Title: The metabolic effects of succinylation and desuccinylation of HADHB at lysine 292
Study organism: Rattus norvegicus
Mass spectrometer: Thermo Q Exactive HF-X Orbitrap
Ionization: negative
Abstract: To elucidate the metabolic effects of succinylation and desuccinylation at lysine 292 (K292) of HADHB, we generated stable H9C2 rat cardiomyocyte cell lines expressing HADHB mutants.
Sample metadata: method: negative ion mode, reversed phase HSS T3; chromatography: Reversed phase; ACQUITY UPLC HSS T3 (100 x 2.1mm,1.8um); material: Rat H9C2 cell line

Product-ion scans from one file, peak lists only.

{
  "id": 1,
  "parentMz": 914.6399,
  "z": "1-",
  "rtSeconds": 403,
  "x": [279.232, 395.310, 78.958, 280.236, 152.994, 283.262, 504.307, 116.927, 281.247, 396.317, 224.070, 196.038, 255.232, 74.024, 301.005, 96.968, 436.339, 241.012, 140.011, 168.043, 284.268, 476.274],
  "intensity": [100, 40, 30, 13, 13, 11, 10, 9, 7, 6, 6, 5, 4, 4, 4, 4, 3, 2, 2, 2, 2, 2]
}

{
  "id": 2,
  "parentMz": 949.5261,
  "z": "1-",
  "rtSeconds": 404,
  "x": [78.958, 255.232, 152.994, 241.011, 283.262, 256.237, 301.027, 96.968, 116.927, 281.246, 140.011, 109.065, 196.035, 467.308, 284.263, 96.959, 135.080, 149.095, 83.049, 436.339, 116.051, 134.984],
  "intensity": [100, 63, 48, 42, 32, 27, 15, 14, 11, 10, 10, 9, 9, 8, 7, 7, 6, 5, 5, 5, 5, 5]
}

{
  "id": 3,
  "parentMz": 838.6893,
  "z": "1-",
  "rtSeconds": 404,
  "x": [436.339, 74.024, 437.339, 392.349, 75.030, 78.958, 301.016, 435.333, 152.995, 109.081, 393.353],
  "intensity": [100, 57, 18, 3, 2, 2, 1, 1, 1, 1, 1]
}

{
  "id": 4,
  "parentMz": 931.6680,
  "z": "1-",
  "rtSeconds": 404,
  "x": [436.338, 74.023, 437.338, 255.232, 392.349, 78.958, 75.030, 152.994, 283.262, 241.012, 436.280, 435.333, 438.352, 301.027],
  "intensity": [100, 84, 21, 10, 6, 6, 3, 2, 2, 2, 2, 1, 1, 1]
}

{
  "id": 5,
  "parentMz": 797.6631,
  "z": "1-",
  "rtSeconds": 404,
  "x": [395.311, 255.232, 396.317, 435.342, 78.958, 436.347, 281.246, 271.230, 394.301, 152.994, 305.248, 256.238, 413.318, 283.262, 303.232, 59.013, 282.252, 397.318, 96.968, 272.233, 301.039],
  "intensity": [100, 38, 24, 12, 7, 5, 4, 4, 4, 3, 2, 2, 2, 2, 1, 1, 1, 1, 1, 1, 1]
}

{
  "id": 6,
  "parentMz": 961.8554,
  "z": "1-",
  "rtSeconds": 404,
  "x": [436.338, 74.023, 437.338, 78.958, 438.341, 75.030, 392.349, 152.994, 466.331, 140.010, 327.231, 393.350, 196.037, 283.267, 435.333, 255.232, 301.016, 329.249],
  "intensity": [100, 96, 38, 10, 8, 8, 6, 6, 3, 3, 3, 3, 2, 2, 2, 2, 1, 1]
}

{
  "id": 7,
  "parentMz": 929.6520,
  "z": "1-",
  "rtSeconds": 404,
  "x": [436.338, 74.023, 78.958, 329.249, 196.038, 152.994, 330.252, 437.341, 492.347, 303.232, 140.011, 435.333, 283.262, 255.232, 301.016, 241.012, 526.294, 253.217, 392.349, 527.294, 281.251, 116.928],
  "intensity": [100, 92, 71, 47, 29, 24, 23, 18, 15, 15, 13, 11, 11, 10, 9, 8, 8, 8, 7, 7, 7, 6]
}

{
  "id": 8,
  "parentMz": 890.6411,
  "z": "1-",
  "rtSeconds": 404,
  "x": [255.232, 395.311, 78.958, 256.237, 396.316, 283.263, 152.995, 480.307, 116.927, 281.246, 253.217, 241.012, 168.043, 96.968, 300.999, 242.080, 394.300, 196.038, 301.039, 254.220, 140.011],
  "intensity": [100, 36, 13, 13, 6, 5, 5, 4, 4, 3, 2, 2, 2, 2, 2, 2, 1, 1, 1, 1, 1]
}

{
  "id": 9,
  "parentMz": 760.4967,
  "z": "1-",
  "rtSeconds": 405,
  "x": [78.958, 253.217, 255.232, 152.994, 281.246, 283.266, 59.013, 140.011, 61.988, 196.038, 168.043, 279.232, 301.005, 96.968, 327.232, 282.252, 254.220, 256.238, 225.187, 96.958, 301.044, 316.352],
  "intensity": [100, 74, 71, 61, 44, 22, 18, 15, 14, 12, 12, 12, 11, 10, 9, 7, 7, 6, 6, 5, 5, 5]
}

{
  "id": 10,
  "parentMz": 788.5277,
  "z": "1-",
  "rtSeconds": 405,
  "x": [78.958, 283.263, 152.994, 281.248, 282.252, 59.013, 196.038, 255.232, 140.011, 395.311, 284.268, 301.027, 96.968, 279.232, 116.927, 168.043, 369.222, 109.065, 462.296, 396.317, 253.217, 69.033],
  "intensity": [100, 58, 53, 38, 13, 13, 10, 10, 10, 9, 9, 8, 8, 8, 8, 7, 6, 6, 6, 6, 5, 5]
}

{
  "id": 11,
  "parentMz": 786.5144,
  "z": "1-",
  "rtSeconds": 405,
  "x": [281.246, 78.958, 152.995, 283.264, 279.233, 282.251, 96.968, 59.013, 301.027, 255.232, 140.011, 196.035, 417.244, 109.065, 435.255, 87.044, 83.049, 436.280, 644.711, 770.776, 765.292, 171.004],
  "intensity": [100, 69, 52, 14, 13, 12, 8, 8, 8, 7, 7, 6, 6, 5, 5, 4, 4, 4, 3, 3, 3, 3]
}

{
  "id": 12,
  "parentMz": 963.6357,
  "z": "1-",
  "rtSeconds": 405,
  "x": [74.024, 436.339, 437.339, 438.342, 329.249, 75.030, 78.958, 392.350, 393.353, 196.038, 152.995, 526.297, 439.347, 140.011, 330.253, 285.259, 224.070, 395.312, 510.496, 511.500, 301.022, 437.397],
  "intensity": [100, 77, 76, 20, 15, 14, 7, 5, 4, 4, 3, 3, 2, 2, 2, 1, 1, 1, 1, 1, 1, 1]
}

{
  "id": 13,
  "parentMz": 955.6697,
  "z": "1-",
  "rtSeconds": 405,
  "x": [436.339, 74.024, 255.232, 116.927, 437.339, 78.958, 279.232, 392.352, 152.995, 301.016, 253.217, 114.933, 460.285, 256.233, 96.959, 283.262, 75.030, 241.012, 432.306, 196.038, 395.303, 79.965],
  "intensity": [100, 89, 24, 24, 22, 13, 9, 5, 4, 4, 3, 2, 2, 2, 2, 2, 2, 2, 2, 2, 1, 1]
}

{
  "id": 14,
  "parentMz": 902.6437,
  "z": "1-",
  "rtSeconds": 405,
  "x": [78.958, 267.231, 395.310, 464.309, 303.232, 196.038, 283.263, 152.994, 140.010, 74.024, 465.319, 466.334, 301.027, 241.012, 96.968, 268.237, 436.339, 267.268, 492.312, 116.927, 96.959, 255.232],
  "intensity": [100, 69, 36, 34, 33, 28, 27, 26, 20, 14, 14, 14, 11, 11, 11, 11, 11, 10, 10, 9, 9, 9]
}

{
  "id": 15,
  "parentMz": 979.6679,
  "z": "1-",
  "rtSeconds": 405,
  "x": [436.338, 255.232, 74.023, 78.958, 256.237, 437.338, 283.262, 152.995, 116.927, 279.232, 241.012, 301.027, 485.282, 392.349, 196.038, 96.968, 96.959, 214.049, 303.232, 75.030, 257.240, 140.011],
  "intensity": [100, 87, 79, 27, 27, 23, 17, 11, 8, 8, 7, 7, 7, 6, 6, 5, 4, 4, 4, 4, 4, 3]
}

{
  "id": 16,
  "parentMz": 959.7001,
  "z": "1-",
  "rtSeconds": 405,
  "x": [436.338, 74.023, 437.338, 78.958, 435.333, 392.349, 255.232, 152.994, 283.261, 464.317, 75.030, 140.010, 196.038, 267.235, 116.927, 301.027, 224.070],
  "intensity": [100, 83, 14, 8, 5, 5, 3, 3, 3, 2, 2, 2, 2, 2, 1, 1, 1]
}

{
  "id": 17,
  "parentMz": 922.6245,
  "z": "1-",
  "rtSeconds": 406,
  "x": [485.282, 395.311, 396.317, 78.958, 511.500, 397.320, 116.927, 224.069, 486.282, 152.994, 510.495, 301.027, 512.508, 96.959, 96.968, 255.232, 168.043, 196.038, 74.024, 241.008, 283.262, 509.482],
  "intensity": [100, 81, 76, 32, 26, 23, 19, 16, 15, 15, 12, 5, 5, 3, 3, 3, 3, 3, 3, 3, 2, 2]
}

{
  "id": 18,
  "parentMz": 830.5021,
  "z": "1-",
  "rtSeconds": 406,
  "x": [134.893, 78.958, 152.995, 303.232, 283.263, 279.232, 255.233, 301.011, 281.246, 96.968, 59.013, 253.217, 140.011, 241.012, 305.249, 61.987, 196.038, 293.210, 284.268, 128.035, 354.147, 656.377],
  "intensity": [100, 61, 37, 18, 14, 14, 11, 8, 8, 8, 7, 6, 5, 5, 4, 4, 4, 4, 3, 3, 3, 3]
}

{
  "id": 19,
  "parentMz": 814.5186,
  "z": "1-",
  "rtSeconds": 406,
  "x": [116.927, 78.958, 117.927, 279.232, 283.262, 271.229, 152.994, 59.013, 255.232, 301.011, 277.214, 253.217, 140.011, 281.246, 118.926, 99.925, 96.969, 87.044, 303.232, 196.035, 239.238, 395.244],
  "intensity": [100, 36, 24, 15, 14, 12, 11, 9, 8, 7, 6, 6, 5, 5, 5, 5, 4, 4, 3, 3, 3, 3]
}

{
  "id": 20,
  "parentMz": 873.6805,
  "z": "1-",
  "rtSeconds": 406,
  "x": [436.338, 74.023, 437.338, 485.282, 78.958, 116.927, 392.348, 75.030, 152.995, 436.280, 435.333, 255.232, 301.027],
  "intensity": [100, 59, 20, 5, 4, 4, 3, 2, 2, 2, 2, 1, 1]
}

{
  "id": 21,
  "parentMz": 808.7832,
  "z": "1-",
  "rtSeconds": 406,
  "x": [283.262, 78.958, 152.995, 284.268, 281.246, 224.070, 510.496, 255.232, 168.043, 96.968, 303.232, 511.500, 74.024, 509.494, 256.238, 437.339, 301.005, 282.252, 59.013, 313.240, 243.085, 283.139],
  "intensity": [100, 27, 17, 15, 14, 11, 6, 6, 3, 2, 2, 2, 2, 2, 2, 2, 1, 1, 1, 1, 1, 1]
}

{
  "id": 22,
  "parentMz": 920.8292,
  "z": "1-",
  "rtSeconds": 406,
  "x": [395.311, 396.317, 78.958, 510.495, 152.994, 224.070, 509.492, 511.501, 397.318, 394.300, 283.261, 116.927, 436.339, 255.232, 485.282, 74.024, 168.043, 241.012, 284.268, 301.005, 96.959, 96.968],
  "intensity": [100, 35, 25, 25, 14, 12, 9, 6, 6, 5, 5, 4, 4, 4, 4, 3, 3, 3, 2, 2, 2, 2]
}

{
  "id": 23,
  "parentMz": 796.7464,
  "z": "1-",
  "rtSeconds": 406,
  "x": [271.228, 395.311, 78.958, 272.229, 255.233, 281.247, 152.995, 282.252, 224.067, 303.232, 394.297, 510.496, 283.262, 140.011, 435.342, 305.249, 301.039, 59.013, 304.232, 96.968, 269.211, 253.217],
  "intensity": [100, 18, 16, 14, 9, 8, 6, 5, 4, 3, 3, 3, 2, 2, 2, 2, 2, 2, 2, 2, 2, 2]
}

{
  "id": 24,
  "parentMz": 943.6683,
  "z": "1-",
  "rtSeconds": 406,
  "x": [436.338, 74.023, 78.958, 437.338, 152.994, 392.349, 301.011, 267.231, 116.927, 283.267, 281.246, 140.011, 96.969, 96.959, 75.030, 168.043, 301.044, 347.287, 279.232, 80.964, 271.224, 113.107],
  "intensity": [100, 73, 19, 15, 9, 7, 5, 5, 4, 4, 3, 3, 2, 2, 2, 2, 2, 2, 2, 2, 2, 2]
}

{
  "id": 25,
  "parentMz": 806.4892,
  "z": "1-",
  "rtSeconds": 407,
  "x": [255.232, 283.262, 78.958, 152.994, 224.069, 256.237, 281.247, 96.968, 284.270, 279.232, 59.013, 168.043, 391.226, 327.231, 301.011, 508.483, 253.217, 241.012, 269.216, 436.339, 409.236, 140.011],
  "intensity": [100, 93, 64, 59, 9, 8, 7, 7, 7, 5, 4, 4, 4, 3, 3, 3, 3, 3, 3, 3, 2, 2]
}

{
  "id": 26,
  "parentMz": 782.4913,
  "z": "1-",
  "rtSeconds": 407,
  "x": [255.232, 78.958, 152.995, 257.152, 256.234, 303.233, 283.263, 96.968, 391.226, 59.013, 140.011, 83.049, 281.246, 300.999, 196.035, 284.268, 409.236, 224.066, 301.039, 279.232, 241.012, 301.218],
  "intensity": [100, 53, 49, 15, 13, 11, 8, 7, 5, 4, 4, 3, 3, 3, 3, 3, 2, 2, 2, 2, 2, 2]
}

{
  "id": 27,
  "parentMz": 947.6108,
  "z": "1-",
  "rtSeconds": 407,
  "x": [255.232, 78.958, 196.038, 452.281, 256.238, 152.995, 140.011, 283.262, 241.011, 214.046, 301.027, 116.927, 74.024, 281.246, 422.266],
  "intensity": [100, 16, 10, 8, 8, 5, 5, 3, 3, 2, 2, 2, 1, 1, 1]
}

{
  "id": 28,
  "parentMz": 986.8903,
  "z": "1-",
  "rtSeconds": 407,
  "x": [78.958, 510.496, 255.232, 196.036, 224.067, 140.011, 152.995, 283.262, 464.308, 74.024, 281.246, 492.347, 511.500, 460.285, 509.494, 267.231, 436.339, 168.043, 485.282, 437.339, 462.296, 301.005],
  "intensity": [100, 57, 51, 36, 31, 26, 25, 21, 19, 18, 17, 16, 14, 13, 13, 12, 11, 10, 10, 10, 10, 8]
}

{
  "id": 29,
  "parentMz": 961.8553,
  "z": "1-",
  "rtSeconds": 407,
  "x": [436.338, 74.023, 437.338, 75.030, 392.349, 438.341, 78.958, 152.994, 393.351, 435.332, 466.334, 301.011],
  "intensity": [100, 93, 39, 7, 6, 5, 5, 2, 2, 2, 1, 1]
}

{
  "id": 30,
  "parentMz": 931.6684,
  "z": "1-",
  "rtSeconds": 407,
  "x": [436.338, 74.023, 437.338, 255.232, 392.349, 78.958, 75.030, 152.994, 241.010, 283.263, 435.332, 480.305],
  "intensity": [100, 88, 20, 8, 5, 5, 3, 2, 2, 2, 1, 1]
}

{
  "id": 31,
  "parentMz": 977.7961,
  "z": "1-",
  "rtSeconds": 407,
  "x": [255.232, 256.238, 196.038, 78.958, 452.282, 140.011, 152.994, 214.046, 453.284, 283.264, 74.024],
  "intensity": [100, 14, 11, 11, 10, 3, 3, 2, 2, 2, 1]
}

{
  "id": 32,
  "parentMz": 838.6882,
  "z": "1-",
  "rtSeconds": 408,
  "x": [436.338, 74.023, 437.339, 78.958, 313.240, 152.995, 283.262, 392.349, 301.022, 255.232, 59.013, 281.246, 96.969, 83.049, 223.026, 140.011, 284.268, 301.213, 253.217, 241.012, 109.081, 196.035],
  "intensity": [100, 53, 19, 14, 8, 5, 4, 4, 3, 3, 3, 2, 2, 2, 2, 2, 2, 1, 1, 1, 1, 1]
}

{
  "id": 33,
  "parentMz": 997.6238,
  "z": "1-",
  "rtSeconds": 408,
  "x": [305.248, 255.232, 78.958, 196.038, 306.251, 140.011, 502.290, 152.994, 214.049, 281.248, 303.231, 256.238, 304.238, 452.281, 301.022, 283.262, 241.012, 96.968, 116.928, 436.339, 418.225, 474.360],
  "intensity": [100, 54, 26, 19, 12, 9, 8, 8, 6, 6, 6, 5, 5, 5, 5, 3, 2, 2, 2, 2, 2, 2]
}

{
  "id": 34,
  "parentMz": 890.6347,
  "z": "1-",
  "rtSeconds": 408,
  "x": [255.232, 395.311, 256.237, 78.958, 480.306, 452.271, 396.317, 196.038, 283.263, 152.995, 224.070, 140.011, 116.927, 453.285, 281.246, 214.049, 301.016, 96.968, 168.043, 241.012],
  "intensity": [100, 35, 18, 14, 8, 6, 6, 6, 5, 5, 4, 3, 2, 2, 2, 2, 1, 1, 1, 1]
}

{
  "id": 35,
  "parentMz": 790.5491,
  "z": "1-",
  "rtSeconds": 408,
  "x": [255.232, 295.226, 78.958, 283.264, 152.995, 277.219, 267.231, 116.927, 195.137, 253.217, 281.247, 59.013, 271.228, 168.043, 224.066, 279.232, 301.016, 480.305, 269.211, 284.268, 140.011, 327.232],
  "intensity": [100, 94, 76, 43, 36, 36, 33, 32, 23, 20, 15, 13, 12, 10, 10, 9, 9, 8, 7, 7, 7, 7]
}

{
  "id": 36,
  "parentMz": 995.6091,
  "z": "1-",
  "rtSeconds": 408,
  "x": [303.231, 78.958, 255.232, 196.037, 152.994, 140.011, 259.245, 214.049, 304.238, 301.033, 305.249, 500.276, 283.267, 281.246, 96.969, 241.012, 116.928, 238.185, 91.892, 75.966],
  "intensity": [100, 49, 28, 19, 13, 12, 9, 9, 9, 8, 7, 7, 7, 6, 5, 4, 3, 3, 3, 3]
}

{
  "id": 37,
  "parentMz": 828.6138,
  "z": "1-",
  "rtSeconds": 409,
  "x": [283.262, 78.958, 305.248, 152.994, 255.232, 224.066, 284.268, 132.899, 59.013, 333.118, 306.253, 140.011, 96.968, 241.012, 96.959, 61.987, 301.033, 303.232, 530.322, 281.246, 485.282, 109.066],
  "intensity": [100, 97, 92, 24, 14, 11, 11, 10, 10, 10, 8, 8, 7, 7, 7, 6, 5, 5, 5, 5, 5, 4]
}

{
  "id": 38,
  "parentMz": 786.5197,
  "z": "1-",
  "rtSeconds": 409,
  "x": [281.246, 78.958, 152.994, 279.232, 283.262, 282.252, 140.011, 301.033, 96.968, 255.232, 59.013, 109.065, 436.280, 83.049, 196.035, 417.235, 297.245, 80.964, 300.999, 60.966, 193.159, 226.773],
  "intensity": [100, 64, 51, 11, 10, 9, 8, 7, 7, 6, 6, 6, 5, 4, 4, 4, 3, 3, 3, 3, 3, 3]
}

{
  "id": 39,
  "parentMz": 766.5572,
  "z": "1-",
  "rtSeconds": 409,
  "x": [271.228, 255.232, 78.958, 303.232, 272.229, 152.995, 256.237, 224.070, 253.217, 480.306, 279.232, 269.212, 283.263, 59.013, 301.016, 96.968, 221.153, 168.043, 270.215, 226.997, 241.012, 116.927],
  "intensity": [100, 52, 25, 9, 7, 6, 4, 4, 4, 4, 3, 3, 3, 3, 3, 3, 2, 2, 2, 2, 2, 1]
}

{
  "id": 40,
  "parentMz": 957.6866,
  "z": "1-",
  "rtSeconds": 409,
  "x": [436.339, 74.024, 78.958, 255.233, 437.339, 281.247, 168.043, 283.263, 256.238, 116.927, 659.511, 392.349, 152.995, 75.030, 196.035, 140.011, 224.066, 300.999, 480.305, 301.033, 282.252, 96.959],
  "intensity": [100, 92, 36, 27, 25, 23, 15, 13, 9, 9, 8, 5, 5, 4, 3, 3, 3, 3, 2, 2, 2, 2]
}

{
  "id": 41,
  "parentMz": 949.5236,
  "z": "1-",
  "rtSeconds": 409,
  "x": [255.232, 256.238, 78.958, 196.038, 241.012, 257.239, 152.994, 453.285, 140.011, 283.263, 452.272, 214.049, 96.968, 116.927, 301.011, 454.281, 96.959, 256.268, 197.041, 109.065, 949.516, 281.246],
  "intensity": [100, 53, 26, 12, 7, 7, 7, 7, 6, 6, 5, 4, 3, 3, 3, 2, 2, 2, 2, 2, 2, 2]
}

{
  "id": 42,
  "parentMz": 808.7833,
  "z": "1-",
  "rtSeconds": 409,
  "x": [283.262, 78.958, 152.995, 281.246, 284.268, 224.070, 255.232, 313.240, 510.496, 168.043, 96.968, 256.237, 303.232, 301.016, 509.482, 282.252, 241.012, 511.500, 285.269, 59.013, 242.080, 74.024],
  "intensity": [100, 34, 20, 20, 16, 12, 10, 8, 6, 4, 3, 3, 3, 2, 2, 2, 2, 2, 2, 1, 1, 1]
}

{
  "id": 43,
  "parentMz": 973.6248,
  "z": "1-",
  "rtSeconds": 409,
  "x": [281.246, 255.232, 282.252, 78.958, 196.038, 214.049, 140.010, 452.281, 256.237, 478.283, 152.995, 448.281],
  "intensity": [100, 26, 10, 9, 4, 3, 3, 3, 2, 2, 1, 1]
}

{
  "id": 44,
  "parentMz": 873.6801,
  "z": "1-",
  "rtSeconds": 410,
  "x": [436.339, 74.024, 437.339, 78.958, 116.927, 485.283, 152.994, 283.264, 281.247, 255.232, 301.027, 392.341, 435.333, 96.959, 96.969, 75.030, 241.012, 99.924, 168.043, 87.007, 430.124, 216.180],
  "intensity": [100, 57, 18, 17, 16, 11, 7, 5, 5, 4, 4, 4, 2, 2, 2, 2, 1, 1, 1, 1, 1, 1]
}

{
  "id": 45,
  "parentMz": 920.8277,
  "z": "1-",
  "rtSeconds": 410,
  "x": [395.310, 78.958, 152.995, 396.318, 510.492, 283.262, 485.282, 224.070, 301.011, 255.232, 96.968, 241.012, 96.959, 116.928, 511.500, 168.043, 281.246, 394.309, 83.049, 397.318, 347.294, 509.494],
  "intensity": [100, 73, 42, 37, 23, 17, 15, 14, 13, 13, 10, 9, 8, 7, 7, 6, 6, 6, 5, 5, 5, 5]
}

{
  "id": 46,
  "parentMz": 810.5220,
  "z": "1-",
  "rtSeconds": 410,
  "x": [283.262, 78.958, 284.268, 152.995, 224.070, 281.248, 511.503, 315.251, 255.233, 301.016, 96.968, 59.013, 285.269, 282.252, 168.043, 303.232, 227.203, 140.011, 510.496, 313.240, 225.071, 196.038],
  "intensity": [100, 52, 38, 20, 11, 8, 7, 6, 6, 6, 4, 4, 4, 4, 3, 3, 3, 3, 3, 3, 3, 2]
}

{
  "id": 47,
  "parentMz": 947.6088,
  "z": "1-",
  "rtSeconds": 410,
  "x": [255.232, 78.958, 196.038, 452.281, 256.237, 140.011, 152.995, 241.012, 283.262, 214.046, 453.285],
  "intensity": [100, 11, 9, 9, 7, 4, 3, 2, 2, 1, 1]
}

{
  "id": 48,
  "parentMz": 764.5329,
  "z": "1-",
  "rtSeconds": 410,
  "x": [269.211, 255.232, 78.958, 152.995, 270.215, 59.013, 140.011, 224.070, 256.234, 283.264, 303.232, 226.999, 96.968, 345.240, 301.011, 187.167, 241.012, 253.217, 480.305, 281.246, 436.280, 486.282],
  "intensity": [100, 70, 52, 8, 6, 6, 6, 6, 6, 5, 5, 4, 4, 4, 4, 4, 4, 3, 3, 3, 3, 3]
}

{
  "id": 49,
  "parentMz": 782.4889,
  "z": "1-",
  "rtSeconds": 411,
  "x": [255.232, 78.958, 152.995, 256.237, 303.232, 283.263, 284.266, 96.968, 285.269, 257.240, 391.226, 59.013, 301.005, 409.236, 281.246, 140.011, 269.211, 83.049, 279.232, 253.217, 69.033, 319.228],
  "intensity": [100, 60, 49, 15, 13, 11, 8, 7, 6, 5, 5, 5, 4, 4, 4, 4, 3, 3, 3, 2, 2, 2]
}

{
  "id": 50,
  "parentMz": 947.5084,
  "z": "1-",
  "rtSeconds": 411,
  "x": [255.232, 78.958, 196.038, 452.281, 256.237, 152.995, 140.010, 241.012, 283.264, 214.049, 301.016, 116.927, 281.246],
  "intensity": [100, 13, 10, 9, 6, 4, 4, 3, 3, 2, 1, 1, 1]
}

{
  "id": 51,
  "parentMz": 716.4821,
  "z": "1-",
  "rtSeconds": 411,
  "x": [221.153, 78.958, 255.232, 222.156, 152.995, 281.246, 283.263, 253.217, 61.987, 96.968, 301.039, 297.245, 59.013, 284.268, 256.233, 224.066, 279.232, 295.225],
  "intensity": [100, 12, 11, 8, 7, 7, 5, 2, 2, 2, 1, 1, 1, 1, 1, 1, 1, 1]
}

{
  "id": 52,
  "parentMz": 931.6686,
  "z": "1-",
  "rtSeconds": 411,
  "x": [436.339, 74.024, 437.338, 255.232, 78.958, 392.348, 281.246, 241.012, 283.262, 152.995, 75.030, 435.333, 480.305, 116.927, 301.011, 393.353, 96.968, 109.081],
  "intensity": [100, 92, 23, 11, 8, 5, 4, 4, 4, 4, 3, 1, 1, 1, 1, 1, 1, 1]
}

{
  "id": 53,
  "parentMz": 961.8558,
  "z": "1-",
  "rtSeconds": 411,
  "x": [436.339, 74.024, 437.339, 78.958, 466.326, 152.995, 255.232, 283.265, 438.343, 140.011, 75.030, 269.249, 392.349, 301.033, 196.038, 241.012, 96.959, 284.263, 405.275, 281.246, 436.407, 467.330],
  "intensity": [100, 96, 45, 38, 15, 13, 10, 9, 9, 8, 8, 5, 5, 5, 4, 4, 4, 4, 4, 4, 3, 3]
}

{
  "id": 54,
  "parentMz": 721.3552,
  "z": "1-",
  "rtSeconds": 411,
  "x": [78.958, 152.995, 281.246, 141.055, 255.232, 241.012, 283.262, 59.013, 69.033, 96.968, 284.268, 168.043, 61.987, 301.005, 282.252, 116.927, 256.238, 297.036, 223.001, 196.896, 139.039, 123.080],
  "intensity": [100, 47, 44, 37, 27, 27, 24, 19, 16, 12, 9, 7, 7, 7, 7, 6, 6, 4, 4, 3, 3, 3]
}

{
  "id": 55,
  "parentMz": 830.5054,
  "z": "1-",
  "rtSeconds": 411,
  "x": [134.893, 78.958, 152.995, 283.263, 303.232, 305.249, 279.233, 255.234, 281.245, 96.969, 284.267, 301.016, 306.253, 59.013, 196.035, 241.012, 140.011, 253.217, 116.927, 149.095, 69.033, 109.065],
  "intensity": [100, 91, 72, 46, 30, 28, 22, 21, 21, 20, 19, 16, 15, 9, 9, 9, 8, 8, 6, 6, 5, 5]
}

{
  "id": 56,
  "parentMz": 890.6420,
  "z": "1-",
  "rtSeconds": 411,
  "x": [255.232, 395.311, 78.958, 480.304, 396.317, 256.237, 224.070, 152.995, 283.263, 116.927, 281.246, 168.043, 96.968, 241.012, 394.300, 196.038, 301.005, 452.281, 481.312, 485.282, 242.080, 253.217],
  "intensity": [100, 60, 18, 16, 10, 9, 8, 6, 5, 4, 3, 3, 2, 2, 2, 2, 2, 1, 1, 1, 1, 1]
}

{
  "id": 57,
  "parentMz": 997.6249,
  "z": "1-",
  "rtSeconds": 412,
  "x": [305.249, 78.958, 281.246, 255.232, 196.038, 306.253, 152.995, 279.232, 283.262, 140.011, 502.288, 214.049, 241.012, 303.232, 304.238, 301.033, 282.252, 116.927, 96.968, 485.270, 143.045, 128.035],
  "intensity": [100, 32, 21, 17, 16, 10, 9, 8, 7, 7, 7, 7, 7, 5, 4, 4, 4, 4, 3, 3, 3, 2]
}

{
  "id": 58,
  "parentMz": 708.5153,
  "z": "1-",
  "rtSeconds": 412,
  "x": [281.246, 187.166, 78.958, 282.251, 152.995, 168.043, 283.260, 255.233, 59.013, 188.171, 301.022, 659.512, 61.987, 143.071, 187.095, 83.049, 171.103, 227.203, 242.080, 486.282, 96.968, 224.070],
  "intensity": [100, 63, 26, 12, 9, 8, 8, 5, 4, 4, 4, 3, 3, 3, 2, 2, 2, 2, 2, 2, 1, 1]
}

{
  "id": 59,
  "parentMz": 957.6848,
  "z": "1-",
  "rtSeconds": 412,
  "x": [436.339, 74.024, 78.958, 281.246, 168.043, 437.338, 283.262, 659.514, 392.350, 116.927, 255.231, 152.995, 75.030, 301.022, 196.038, 282.252, 660.513, 140.011, 284.268, 117.927, 393.353, 96.959],
  "intensity": [100, 85, 48, 28, 24, 21, 18, 12, 6, 5, 5, 5, 4, 3, 3, 3, 2, 2, 2, 1, 1, 1]
}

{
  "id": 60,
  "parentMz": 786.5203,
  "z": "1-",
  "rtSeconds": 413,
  "x": [281.246, 78.958, 152.995, 279.231, 283.265, 282.250, 265.146, 96.968, 255.232, 140.011, 59.013, 417.244, 301.039, 61.987, 196.038, 300.999, 80.964, 168.040, 96.959, 295.225, 83.049, 128.033],
  "intensity": [100, 74, 48, 16, 15, 14, 12, 8, 8, 7, 7, 6, 6, 5, 5, 5, 4, 4, 4, 4, 4, 4]
}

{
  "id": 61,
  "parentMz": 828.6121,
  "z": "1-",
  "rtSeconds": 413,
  "x": [283.262, 78.958, 305.248, 152.995, 255.232, 284.268, 61.987, 59.013, 224.066, 301.027, 140.011, 281.246, 306.247, 96.968, 283.298, 168.043, 241.012, 279.232, 196.038, 256.233, 96.959, 303.232],
  "intensity": [100, 82, 80, 37, 12, 10, 10, 9, 9, 8, 8, 8, 8, 7, 7, 6, 6, 5, 5, 5, 4, 4]
}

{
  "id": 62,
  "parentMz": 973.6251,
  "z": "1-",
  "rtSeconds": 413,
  "x": [281.246, 255.232, 78.958, 282.252, 196.038, 478.288, 140.011, 152.995, 214.049, 452.281, 116.927, 256.233],
  "intensity": [100, 15, 12, 10, 9, 7, 4, 3, 2, 1, 1, 1]
}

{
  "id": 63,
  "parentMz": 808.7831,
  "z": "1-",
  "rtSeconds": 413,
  "x": [283.262, 78.958, 281.247, 152.995, 284.268, 255.232, 313.240, 224.070, 256.237, 96.968, 282.252, 303.232, 510.496, 241.012, 61.987, 168.043, 300.999, 295.225, 59.013, 226.997, 257.240, 153.999],
  "intensity": [100, 79, 50, 44, 22, 18, 10, 10, 10, 8, 8, 6, 6, 4, 4, 4, 4, 4, 4, 4, 3, 3]
}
